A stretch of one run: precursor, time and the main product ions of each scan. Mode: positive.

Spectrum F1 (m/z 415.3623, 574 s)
1. 121.0987 <100>
2. 127.1114 <98>
3. 241.1901 <92>
4. 123.1132 <90>
5. 154.0580 <90>
6. 349.1965 <90>
7. 330.1678 <85>
8. 133.1017 <81>
9. 345.7129 <80>
10. 173.1217 <78>
11. 284.3069 <78>
12. 107.0810 <75>
13. 125.0175 <75>
14. 181.1179 <75>
15. 189.1687 <73>
16. 305.1256 <73>
17. 189.1277 <69>
18. 413.3384 <69>
19. 371.2439 <68>
20. 158.1060 <64>
21. 175.1493 <64>
22. 245.1939 <64>
23. 119.0835 <63>
24. 135.1191 <63>
25. 249.1051 <63>
26. 277.1010 <63>
27. 341.2239 <63>
28. 203.1800 <61>

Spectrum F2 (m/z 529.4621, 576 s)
1. 527.4186 <100>
2. 529.4596 <76>
3. 527.3737 <32>
4. 527.2829 <32>
5. 382.0541 <31>
6. 373.3011 <30>
7. 315.2344 <28>
8. 504.5720 <28>
9. 513.4268 <28>
10. 133.1019 <27>
11. 488.2626 <26>
12. 249.1489 <26>
13. 452.2562 <26>
14. 151.0393 <25>
15. 289.1496 <25>
16. 314.3339 <25>
17. 526.3201 <25>
18. 317.2022 <25>
19. 414.2636 <25>
20. 482.2780 <25>
21. 107.0995 <24>
22. 193.0822 <24>
23. 526.4286 <24>
24. 221.1072 <24>
25. 277.1737 <24>
26. 526.3967 <24>
27. 200.9617 <23>
28. 217.0754 <23>

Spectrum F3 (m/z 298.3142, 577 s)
1. 107.0912 <100>
2. 135.1140 <98>
3. 193.1253 <98>
4. 123.0800 <94>
5. 137.1039 <88>
6. 259.0980 <88>
7. 147.1168 <84>
8. 99.0428 <73>
9. 173.0455 <51>
10. 183.1402 <51>
11. 288.9126 <47>
12. 174.1364 <43>
13. 170.8559 <41>
14. 285.9802 <12>

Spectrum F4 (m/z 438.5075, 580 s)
1. 169.0227 <100>
2. 113.0006 <97>
3. 422.4371 <41>
4. 96.0803 <41>
5. 376.2486 <38>
6. 170.0450 <32>
7. 145.0242 <29>
8. 177.0875 <29>
9. 125.1374 <28>
10. 242.2774 <28>
11. 279.0718 <28>
12. 164.9220 <28>
13. 191.0618 <27>
14. 400.9708 <27>
15. 405.2505 <27>
16. 435.2870 <27>
17. 163.1072 <26>
18. 247.1043 <26>
19. 322.2301 <26>
20. 436.2473 <26>
21. 94.9870 <26>
22. 193.0805 <25>
23. 193.1196 <25>
24. 305.1875 <25>
25. 385.2423 <25>
26. 174.1350 <24>
27. 293.1837 <24>
28. 315.1808 <24>

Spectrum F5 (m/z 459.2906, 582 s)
1. 459.2903 <100>
2. 191.0080 <77>
3. 134.9799 <76>
4. 457.2377 <69>
5. 390.2635 <65>
6. 389.2643 <57>
7. 444.2962 <50>
8. 190.0978 <49>
9. 271.1497 <49>
10. 416.2592 <46>
11. 173.0745 <43>
12. 277.1109 <43>
13. 291.1703 <43>
14. 175.0149 <42>
15. 259.1220 <42>
16. 373.2782 <42>
17. 106.9451 <41>
18. 413.2638 <40>
19. 443.3360 <40>
20. 457.2550 <40>
21. 181.0857 <38>
22. 137.0574 <37>
23. 166.1284 <37>
24. 317.1703 <37>
25. 343.1567 <37>
26. 387.2066 <37>
27. 399.2571 <37>
28. 117.1130 <36>

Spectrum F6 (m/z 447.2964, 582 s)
1. 447.2950 <100>
2. 445.3595 <56>
3. 445.2677 <43>
4. 445.4674 <20>
5. 389.2640 <19>
6. 445.3250 <18>
7. 444.2872 <17>
8. 141.1369 <16>
9. 158.9626 <14>
10. 235.1636 <14>
11. 349.2443 <13>
12. 287.0923 <13>
13. 241.1931 <13>
14. 445.2332 <13>
15. 390.2085 <12>
16. 265.1724 <12>
17. 261.1398 <12>
18. 430.2626 <12>
19. 109.1026 <11>
20. 151.1445 <11>
21. 262.1507 <11>
22. 335.1751 <11>
23. 357.2686 <11>
24. 155.0675 <11>
25. 217.1184 <11>
26. 233.1213 <11>
27. 379.1641 <11>
28. 387.2928 <11>

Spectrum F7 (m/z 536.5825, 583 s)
1. 536.5786 <100>
2. 492.5533 <54>
3. 282.3150 <26>
4. 254.2849 <20>
5. 493.5474 <19>
6. 534.3396 <13>
7. 220.1478 <12>
8. 534.4563 <12>
9. 489.9711 <12>
10. 521.5676 <10>
11. 179.1040 <10>
12. 205.1965 <10>
13. 533.4584 <10>
14. 221.1541 <9>
15. 301.1408 <9>
16. 301.1771 <9>
17. 101.0617 <9>
18. 431.3040 <9>
19. 500.3388 <9>
20. 262.1961 <9>
21. 361.2829 <9>
22. 281.2948 <9>
23. 403.2549 <9>
24. 209.0807 <8>
25. 335.0974 <8>
26. 349.2786 <8>
27. 381.8056 <8>
28. 503.5538 <8>

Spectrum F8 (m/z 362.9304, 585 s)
1. 361.2683 <100>
2. 361.2346 <65>
3. 226.9532 <60>
4. 158.9664 <42>
5. 361.2049 <39>
6. 301.1329 <31>
7. 361.1784 <25>
8. 235.0929 <20>
9. 165.0856 <18>
10. 321.2019 <18>
11. 277.1440 <18>
12. 329.2418 <18>
13. 222.1539 <17>
14. 360.1024 <17>
15. 247.1387 <17>
16. 235.1264 <17>
17. 95.0938 <16>
18. 163.0716 <16>
19. 251.1662 <16>
20. 293.1632 <16>
21. 332.0647 <16>
22. 139.9074 <16>
23. 275.1094 <16>
24. 179.1381 <16>
25. 297.1364 <15>
26. 125.0573 <14>
27. 161.1432 <14>
28. 303.1552 <14>

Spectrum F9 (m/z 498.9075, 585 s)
1. 226.9518 <100>
2. 158.9641 <19>
3. 497.2223 <15>
4. 495.5603 <12>
5. 497.3206 <12>
6. 425.1576 <11>
7. 336.3764 <10>
8. 221.1434 <10>
9. 211.1283 <10>
10. 455.3122 <10>
11. 497.2571 <10>
12. 496.4183 <10>
13. 496.8308 <10>
14. 281.1637 <9>
15. 279.0818 <9>
16. 171.1029 <9>
17. 235.1326 <9>
18. 201.1081 <9>
19. 252.8755 <9>
20. 303.1118 <9>
21. 124.1198 <8>
22. 192.8127 <8>
23. 238.2097 <8>
24. 272.1136 <8>
25. 372.1707 <8>
26. 373.8929 <8>
27. 414.4938 <8>
28. 417.3025 <8>

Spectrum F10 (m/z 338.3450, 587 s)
1. 338.3422 <100>
2. 90.0371 <42>
3. 107.0911 <38>
4. 119.0918 <36>
5. 181.0853 <34>
6. 215.0154 <31>
7. 108.0799 <30>
8. 123.0744 <29>
9. 97.1013 <28>
10. 124.1165 <28>
11. 185.1196 <28>
12. 147.1242 <25>
13. 165.1598 <25>
14. 95.0860 <24>
15. 104.9866 <24>
16. 233.2290 <22>
17. 193.0808 <21>
18. 123.0401 <21>
19. 135.0051 <21>
20. 280.1567 <19>
21. 321.1734 <19>
22. 214.8725 <18>
23. 248.2413 <18>
24. 249.1798 <18>
25. 169.0834 <16>
26. 321.3268 <11>
27. 112.1152 <8>
28. 194.1415 <8>

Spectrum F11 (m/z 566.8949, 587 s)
1. 226.9505 <100>
2. 282.3173 <69>
3. 520.5851 <56>
4. 563.3837 <47>
5. 158.9624 <38>
6. 298.3040 <37>
7. 481.2592 <36>
8. 404.3280 <31>
9. 565.3422 <30>
10. 194.1942 <29>
11. 564.3832 <28>
12. 283.2769 <28>
13. 333.2771 <27>
14. 521.5793 <27>
15. 522.5858 <27>
16. 232.1451 <26>
17. 524.3519 <26>
18. 498.3981 <24>
19. 167.1012 <23>
20. 311.2884 <23>
21. 565.2815 <23>
22. 257.1280 <23>
23. 547.0285 <23>
24. 140.0793 <22>
25. 233.1773 <22>
26. 240.0965 <22>
27. 292.9622 <22>
28. 299.3200 <22>

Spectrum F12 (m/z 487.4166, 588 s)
1. 485.3906 <100>
2. 485.3573 <99>
3. 484.5288 <73>
4. 484.3072 <47>
5. 485.2921 <46>
6. 345.2174 <35>
7. 125.8401 <32>
8. 275.1252 <31>
9. 484.3788 <30>
10. 293.1403 <29>
11. 171.1190 <27>
12. 446.3588 <27>
13. 205.0853 <26>
14. 219.0448 <26>
15. 284.1896 <26>
16. 231.1248 <25>
17. 293.1668 <25>
18. 418.2802 <25>
19. 207.1369 <25>
20. 220.1006 <25>
21. 329.2175 <25>
22. 193.0870 <24>
23. 338.3258 <24>
24. 383.3121 <24>
25. 431.3618 <24>
26. 261.0854 <23>
27. 197.0816 <23>
28. 265.0787 <23>

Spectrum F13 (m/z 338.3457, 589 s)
1. 318.2136 <100>
2. 95.0863 <97>
3. 147.0015 <93>
4. 185.1445 <77>
5. 107.0873 <72>
6. 187.9990 <72>
7. 179.0987 <69>
8. 219.1007 <69>
9. 251.0566 <69>
10. 293.1300 <69>
11. 178.9629 <66>
12. 181.0859 <64>
13. 280.3044 <64>
14. 296.3323 <64>
15. 320.3224 <64>
16. 191.1779 <62>
17. 184.8846 <61>
18. 207.1483 <61>
19. 279.1491 <57>
20. 139.1062 <56>
21. 279.1924 <54>
22. 121.0988 <51>
23. 279.2855 <51>
24. 310.3419 <51>
25. 107.0461 <49>
26. 207.0968 <46>
27. 264.1559 <43>
28. 119.0879 <38>

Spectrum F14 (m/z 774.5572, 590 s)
1. 774.5496 <100>
2. 226.9524 <22>
3. 466.5410 <21>
4. 510.5539 <16>
5. 481.5311 <16>
6. 467.5315 <14>
7. 447.2884 <13>
8. 772.5717 <12>
9. 216.9256 <12>
10. 83.0639 <12>
11. 771.5234 <11>
12. 771.6500 <11>
13. 362.9467 <11>
14. 771.5969 <11>
15. 772.5023 <11>
16. 328.2358 <10>
17. 501.2337 <9>
18. 186.1234 <9>
19. 250.1679 <9>
20. 295.1096 <9>
21. 377.2640 <9>
22. 431.7916 <9>
23. 279.1390 <9>
24. 706.4891 <9>
25. 226.7733 <8>
26. 531.3632 <8>
27. 438.2716 <8>
28. 543.4885 <8>

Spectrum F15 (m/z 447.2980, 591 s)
1. 447.2940 <100>
2. 445.3607 <31>
3. 445.2835 <17>
4. 445.3475 <13>
5. 361.2739 <10>
6. 193.0818 <8>
7. 355.1690 <8>
8. 235.0981 <8>
9. 233.1159 <8>
10. 153.0567 <7>
11. 345.1773 <7>
12. 360.2999 <7>
13. 389.3138 <7>
14. 90.9746 <7>
15. 389.2265 <7>
16. 151.1177 <7>
17. 241.1345 <7>
18. 279.1956 <7>
19. 359.2994 <7>
20. 445.1859 <7>
21. 187.0342 <7>
22. 281.1411 <7>
23. 313.1814 <7>
24. 149.0914 <6>
25. 375.1997 <6>
26. 390.2480 <6>
27. 106.9493 <6>
28. 177.1092 <6>

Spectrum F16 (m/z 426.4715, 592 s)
1. 426.4710 <100>
2. 230.2475 <46>
3. 408.4619 <33>
4. 254.2834 <32>
5. 107.0522 <28>
6. 255.2809 <25>
7. 155.0502 <24>
8. 198.2259 <24>
9. 211.0941 <23>
10. 179.0666 <22>
11. 147.0039 <22>
12. 177.0845 <22>
13. 135.0771 <21>
14. 226.2578 <21>
15. 362.1571 <21>
16. 365.2734 <21>
17. 197.1234 <20>
18. 179.1076 <20>
19. 204.2139 <20>
20. 123.1155 <19>
21. 225.9618 <19>
22. 174.2023 <19>
23. 123.0779 <18>
24. 209.1525 <18>
25. 227.2561 <18>
26. 289.8474 <18>
27. 331.2065 <18>
28. 125.0977 <18>

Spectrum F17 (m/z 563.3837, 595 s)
1. 563.3774 <100>
2. 226.9535 <53>
3. 520.5768 <45>
4. 560.4753 <42>
5. 561.3569 <40>
6. 561.4763 <34>
7. 158.9628 <33>
8. 560.5148 <29>
9. 561.4532 <29>
10. 282.3083 <25>
11. 561.4088 <24>
12. 501.3811 <21>
13. 561.4173 <21>
14. 133.0998 <20>
15. 267.9868 <18>
16. 427.2380 <18>
17. 449.2507 <18>
18. 158.9907 <17>
19. 375.1882 <17>
20. 443.8981 <16>
21. 147.0015 <16>
22. 362.9266 <16>
23. 486.4310 <16>
24. 516.3494 <16>
25. 561.4680 <16>
26. 321.2029 <15>
27. 499.5049 <15>
28. 123.0814 <15>

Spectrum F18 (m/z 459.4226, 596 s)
1. 459.4161 <100>
2. 186.0843 <25>
3. 457.3979 <23>
4. 347.1553 <20>
5. 443.3469 <20>
6. 367.3301 <18>
7. 191.0088 <17>
8. 436.3193 <17>
9. 134.9816 <15>
10. 354.2390 <15>
11. 364.3380 <15>
12. 177.0826 <14>
13. 371.7990 <14>
14. 119.0877 <13>
15. 368.2271 <13>
16. 389.3282 <13>
17. 189.0399 <13>
18. 195.0609 <13>
19. 252.2023 <13>
20. 332.2394 <13>
21. 361.9258 <13>
22. 399.2874 <13>
23. 121.0724 <12>
24. 389.2007 <12>
25. 249.1112 <12>
26. 287.1596 <12>
27. 319.1797 <12>
28. 337.1586 <12>

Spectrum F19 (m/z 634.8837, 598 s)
1. 226.9512 <100>
2. 362.9263 <90>
3. 430.9126 <62>
4. 632.5196 <37>
5. 239.1267 <34>
6. 609.7695 <30>
7. 403.3157 <29>
8. 233.8836 <28>
9. 632.4772 <27>
10. 415.2652 <26>
11. 626.8929 <25>
12. 485.2026 <23>
13. 247.2145 <23>
14. 346.3202 <23>
15. 165.0968 <22>
16. 179.1440 <22>
17. 279.1956 <22>
18. 282.1466 <22>
19. 283.1906 <22>
20. 631.5190 <22>
21. 501.3854 <22>
22. 604.6835 <22>
23. 233.1203 <21>
24. 431.9324 <21>
25. 610.3544 <21>
26. 123.0405 <21>
27. 338.2001 <21>
28. 461.4191 <21>

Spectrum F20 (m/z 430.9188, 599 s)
1. 158.9646 <100>
2. 226.9524 <57>
3. 373.2484 <43>
4. 319.1893 <37>
5. 429.2608 <37>
6. 429.2193 <30>
7. 168.0401 <29>
8. 362.2522 <29>
9. 428.3333 <28>
10. 292.1633 <26>
11. 335.2288 <26>
12. 237.1459 <25>
13. 235.0929 <25>
14. 363.2226 <25>
15. 363.2530 <25>
16. 375.2545 <25>
17. 413.3008 <25>
18. 112.0874 <24>
19. 153.0510 <24>
20. 196.9896 <24>
21. 245.0727 <24>
22. 339.1869 <24>
23. 341.1986 <24>
24. 375.1962 <24>
25. 282.0966 <23>
26. 361.3172 <23>
27. 429.3276 <23>
28. 256.2999 <22>

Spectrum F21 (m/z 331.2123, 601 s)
1. 331.2077 <100>
2. 329.1938 <37>
3. 301.1615 <20>
4. 121.1010 <18>
5. 108.0864 <18>
6. 220.8631 <18>
7. 263.1251 <18>
8. 270.2724 <17>
9. 115.0781 <17>
10. 329.1561 <16>
11. 133.9853 <16>
12. 163.1433 <16>
13. 95.0863 <14>
14. 173.0537 <14>
15. 190.0074 <13>
16. 274.3219 <13>
17. 91.0373 <13>
18. 52.9831 <12>
19. 110.0611 <12>
20. 219.1008 <12>
21. 158.0786 <11>
22. 240.2638 <11>
23. 161.0885 <10>

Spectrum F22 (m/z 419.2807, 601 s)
1. 417.2910 <100>
2. 293.1763 <72>
3. 417.2529 <44>
4. 331.3987 <40>
5. 163.0746 <39>
6. 207.1369 <38>
7. 361.2389 <38>
8. 58.9133 <37>
9. 189.0840 <37>
10. 345.2729 <37>
11. 249.1209 <36>
12. 399.7773 <36>
13. 417.4075 <36>
14. 352.9670 <35>
15. 371.2318 <35>
16. 46.9874 <35>
17. 275.1598 <35>
18. 253.1486 <34>
19. 277.2834 <34>
20. 149.0229 <33>
21. 149.0963 <32>
22. 304.3024 <32>
23. 353.1577 <32>
24. 357.2314 <32>
25. 363.2452 <32>
26. 294.1362 <30>
27. 357.1681 <30>
28. 177.0219 <29>

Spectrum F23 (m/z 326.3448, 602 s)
1. 308.3324 <100>
2. 97.1349 <73>
3. 189.1002 <72>
4. 236.1352 <56>
5. 251.0879 <56>
6. 100.0736 <55>
7. 309.3293 <55>
8. 256.2660 <53>
9. 270.2787 <53>
10. 137.0574 <51>
11. 172.1201 <51>
12. 229.1080 <51>
13. 121.0637 <49>
14. 177.1277 <48>
15. 193.0785 <48>
16. 186.2265 <47>
17. 311.1592 <47>
18. 108.0801 <44>
19. 239.2528 <44>
20. 229.0839 <41>
21. 221.1173 <40>
22. 152.1077 <37>
23. 314.1788 <37>
24. 181.0804 <36>
25. 238.7881 <35>
26. 242.2545 <35>
27. 119.0834 <32>
28. 157.1190 <23>

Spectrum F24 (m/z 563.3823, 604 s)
1. 563.3769 <100>
2. 226.9538 <42>
3. 561.4271 <24>
4. 305.1706 <23>
5. 282.3162 <21>
6. 158.9635 <20>
7. 560.4589 <19>
8. 561.3701 <16>
9. 560.4905 <16>
10. 561.3200 <16>
11. 117.0980 <16>
12. 289.0753 <14>
13. 561.8716 <14>
14. 520.5720 <14>
15. 373.2129 <13>
16. 501.4475 <13>
17. 276.2369 <13>
18. 526.3694 <13>
19. 108.0822 <12>
20. 293.1776 <12>
21. 433.3811 <12>
22. 223.1277 <12>
23. 279.1755 <12>
24. 280.1607 <12>
25. 297.1234 <12>
26. 478.4961 <12>
27. 490.3144 <12>
28. 515.3123 <12>

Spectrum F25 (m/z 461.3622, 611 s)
1. 459.3481 <100>
2. 459.2907 <88>
3. 459.4719 <87>
4. 458.4712 <82>
5. 191.0057 <82>
6. 459.4155 <65>
7. 461.3608 <56>
8. 401.2432 <51>
9. 393.1912 <46>
10. 238.0777 <42>
11. 291.1573 <42>
12. 297.2051 <40>
13. 375.2527 <38>
14. 329.1841 <38>
15. 178.1194 <35>
16. 401.2949 <35>
17. 237.1084 <34>
18. 356.2341 <34>
19. 263.1824 <33>
20. 391.2306 <33>
21. 277.1766 <32>
22. 324.2017 <32>
23. 405.2426 <32>
24. 428.2453 <32>
25. 194.0916 <31>
26. 364.1361 <31>
27. 371.2347 <31>
28. 399.2748 <31>

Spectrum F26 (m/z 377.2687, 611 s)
1. 375.2288 <100>
2. 375.2410 <47>
3. 359.2155 <37>
4. 263.1308 <35>
5. 315.1949 <31>
6. 236.1286 <31>
7. 279.1550 <30>
8. 109.0691 <28>
9. 205.1218 <28>
10. 249.1453 <27>
11. 137.0595 <26>
12. 375.1602 <26>
13. 106.9511 <25>
14. 125.0929 <25>
15. 210.0712 <25>
16. 117.0697 <25>
17. 193.0841 <25>
18. 207.1363 <25>
19. 237.1114 <25>
20. 321.2341 <23>
21. 360.3329 <23>
22. 113.0605 <22>
23. 123.0799 <22>
24. 375.3215 <22>
25. 158.9652 <22>
26. 233.8434 <22>
27. 317.1920 <22>
28. 249.1045 <21>

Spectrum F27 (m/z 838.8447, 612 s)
1. 494.5650 <100>
2. 430.9079 <74>
3. 495.5652 <52>
4. 498.9003 <35>
5. 226.9497 <28>
6. 362.9256 <23>
7. 496.5730 <19>
8. 836.4852 <19>
9. 333.2444 <12>
10. 459.2362 <12>
11. 406.9511 <11>
12. 806.9944 <11>
13. 332.1590 <11>
14. 415.1748 <11>
15. 574.2034 <11>
16. 431.9155 <10>
17. 388.2286 <10>
18. 420.8840 <10>
19. 481.5605 <10>
20. 349.3184 <9>
21. 506.2579 <9>
22. 741.5811 <9>
23. 427.2203 <9>
24. 637.2489 <9>
25. 497.2463 <9>
26. 567.8920 <9>
27. 335.2166 <9>
28. 455.3292 <9>

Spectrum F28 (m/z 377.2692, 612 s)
1. 375.2464 <100>
2. 375.1953 <74>
3. 317.2097 <65>
4. 121.1072 <54>
5. 233.1105 <53>
6. 223.0863 <51>
7. 219.1384 <50>
8. 191.1416 <47>
9. 313.2368 <47>
10. 249.1830 <46>
11. 187.1180 <45>
12. 135.0421 <42>
13. 205.0733 <42>
14. 319.2006 <42>
15. 267.1200 <40>
16. 193.0900 <39>
17. 275.1193 <39>
18. 111.0779 <38>
19. 133.1017 <38>
20. 265.1394 <38>
21. 283.2367 <38>
22. 319.1471 <38>
23. 132.9869 <37>
24. 105.0720 <36>
25. 185.1115 <36>
26. 221.1109 <36>
27. 223.1101 <36>
28. 279.1549 <36>

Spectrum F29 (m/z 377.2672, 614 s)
1. 375.2427 <100>
2. 375.1936 <64>
3. 223.0924 <60>
4. 365.1358 <47>
5. 305.1737 <43>
6. 319.2184 <40>
7. 342.1504 <40>
8. 181.9945 <39>
9. 125.0173 <37>
10. 179.0663 <37>
11. 293.1396 <37>
12. 147.0036 <36>
13. 157.0663 <36>
14. 104.9925 <35>
15. 251.1254 <35>
16. 331.1805 <35>
17. 363.1798 <35>
18. 281.1572 <33>
19. 317.2166 <33>
20. 332.2587 <33>
21. 175.8212 <32>
22. 194.0252 <32>
23. 289.2474 <32>
24. 375.2072 <32>
25. 123.0799 <31>
26. 139.0730 <31>
27. 137.0525 <29>
28. 279.0886 <29>

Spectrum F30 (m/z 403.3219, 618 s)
1. 155.0675 <100>
2. 401.2958 <97>
3. 291.1703 <89>
4. 331.2052 <82>
5. 359.2841 <79>
6. 203.1089 <75>
7. 259.1143 <75>
8. 401.2316 <72>
9. 207.0994 <71>
10. 343.2024 <71>
11. 352.1146 <69>
12. 383.2104 <69>
13. 277.1373 <67>
14. 132.9863 <64>
15. 121.1031 <62>
16. 132.0753 <62>
17. 191.1392 <62>
18. 127.1113 <61>
19. 284.2699 <61>
20. 333.1616 <61>
21. 349.2097 <61>
22. 238.1365 <60>
23. 315.2132 <60>
24. 180.0800 <58>
25. 317.1845 <58>
26. 333.2030 <58>
27. 341.2422 <58>
28. 387.2457 <58>

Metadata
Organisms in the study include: Acropora, Porites
Mass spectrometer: maXis
Study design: Coral holobionts on remote reef islands were sampled along transects across the interface with competing algae or other corals. Samples A to E run from coral, through the interaction zone, into the competitor. The study tests how self versus non-self interactions change the coral metabolome.
Sample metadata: transect sample: A; method: maXis qTOF positive mode; material: coral or algae tissue disc; extract: 70% methanol; setting: Malden island
Dataset: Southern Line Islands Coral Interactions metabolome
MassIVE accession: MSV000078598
